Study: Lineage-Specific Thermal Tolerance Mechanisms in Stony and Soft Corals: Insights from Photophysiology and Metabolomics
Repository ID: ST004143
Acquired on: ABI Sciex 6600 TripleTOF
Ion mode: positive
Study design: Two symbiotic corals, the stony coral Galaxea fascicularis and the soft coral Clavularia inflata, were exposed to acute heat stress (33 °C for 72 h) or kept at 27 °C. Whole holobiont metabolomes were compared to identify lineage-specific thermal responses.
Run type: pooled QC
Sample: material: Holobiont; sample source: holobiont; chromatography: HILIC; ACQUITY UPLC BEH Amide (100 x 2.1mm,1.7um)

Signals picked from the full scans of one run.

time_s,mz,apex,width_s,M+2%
123,411.358,1.7e6,5,-
123,750.587,1.5e6,7,-
123,164.082,1.5e6,16,-
123,555.237,1.5e6,9,-
123,714.553,1.4e6,3,-
123,313.366,1.2e6,4,-
123,904.593,1.2e6,12,-
124,556.382,1.0e7,5,-
124,344.145,2.7e6,4,-
124,520.333,1.9e6,6,-
124,126.103,1.4e6,11,-
124,947.556,1.3e6,13,-
124,520.384,2.6e6,4,-
124,761.648,2.1e6,12,-
124,147.092,1.5e6,12,-
124,161.107,1.5e6,22,-
124,444.197,1.5e6,5,-
124,694.243,1.2e6,15,-
124,730.562,1.1e6,7,-
124,475.382,1.1e6,3,-
125,973.571,2.1e6,14,-
125,786.661,1.4e6,4,-
125,682.527,1.3e6,3,-
125,450.187,1.2e6,19,-
126,542.367,5.0e6,5,-
126,87.055,3.7e6,85,-
126,860.598,1.8e6,20,-
126,950.582,1.8e6,14,-
126,370.295,1.5e6,3,-
126,892.630,1.3e6,8,-
126,158.071,1.3e6,17,-
126,127.073,1.2e6,13,-
126,948.567,3.7e6,16,-
126,176.058,3.4e6,53,-
126,345.206,3.0e6,5,-
126,85.051,1.6e6,59,-
126,416.175,1.3e6,8,-
126,377.132,1.1e6,5,-
127,974.583,3.8e6,16,27
127,431.166,1.9e6,12,-
127,747.634,1.5e6,10,-
127,289.139,1.5e6,5,-
128,446.348,2.9e6,16,-
128,347.221,2.2e6,19,-
128,304.103,1.5e6,10,-
128,925.576,1.1e6,4,-
128,600.240,3.1e6,8,-
128,858.623,2.6e6,4,-
128,257.081,1.1e6,7,-
128,162.066,1.1e6,4,-
128,547.253,1.1e6,3,-
129,856.606,4.1e6,3,-
129,448.342,2.9e6,9,-
129,780.614,1.5e6,5,-
129,103.050,1.4e6,28,-
129,140.034,1.3e6,26,-
130,224.165,7.2e6,15,-
130,776.580,6.5e6,9,-
130,910.642,1.3e6,5,-
130,207.124,1.1e6,12,-
130,733.618,5.1e6,14,-
130,778.597,3.2e6,10,-
130,764.602,1.2e6,3,-
130,262.238,1.1e6,22,-
131,555.337,2.7e6,13,-
131,774.566,2.6e6,6,-
131,840.647,1.6e6,14,-
131,394.136,1.4e6,3,-
131,564.359,1.3e6,3,-
132,826.593,4.9e6,31,-
132,368.425,4.5e6,3,-
132,814.591,3.7e6,9,-
132,407.374,3.4e6,3,-
132,508.292,3.1e6,11,-
132,753.591,1.8e6,8,-
132,846.583,1.7e6,10,-
132,363.216,1.2e6,11,-
132,850.592,1.2e6,11,-
132,78.287,1.1e6,7,-
132,804.577,7.8e6,3,-
132,174.022,6.5e6,5,-
132,831.557,5.3e6,3,-
132,101.071,5.0e6,103,-
132,806.593,5.0e6,4,-
132,74.060,4.1e6,232,-
132,518.493,4.1e6,5,-
132,664.518,3.1e6,4,-
132,750.566,2.8e6,8,-
132,559.349,2.4e6,18,-
132,682.531,2.3e6,4,-
132,155.082,2.0e6,9,-
132,198.124,1.8e6,5,-
132,745.620,1.8e6,17,-
132,721.617,1.6e6,13,-
132,136.062,1.4e6,14,-
132,480.162,1.1e6,10,-
133,554.334,6.3e6,15,-
133,629.225,3.3e6,3,-
133,130.159,3.0e6,6,-
133,754.600,2.3e6,13,-
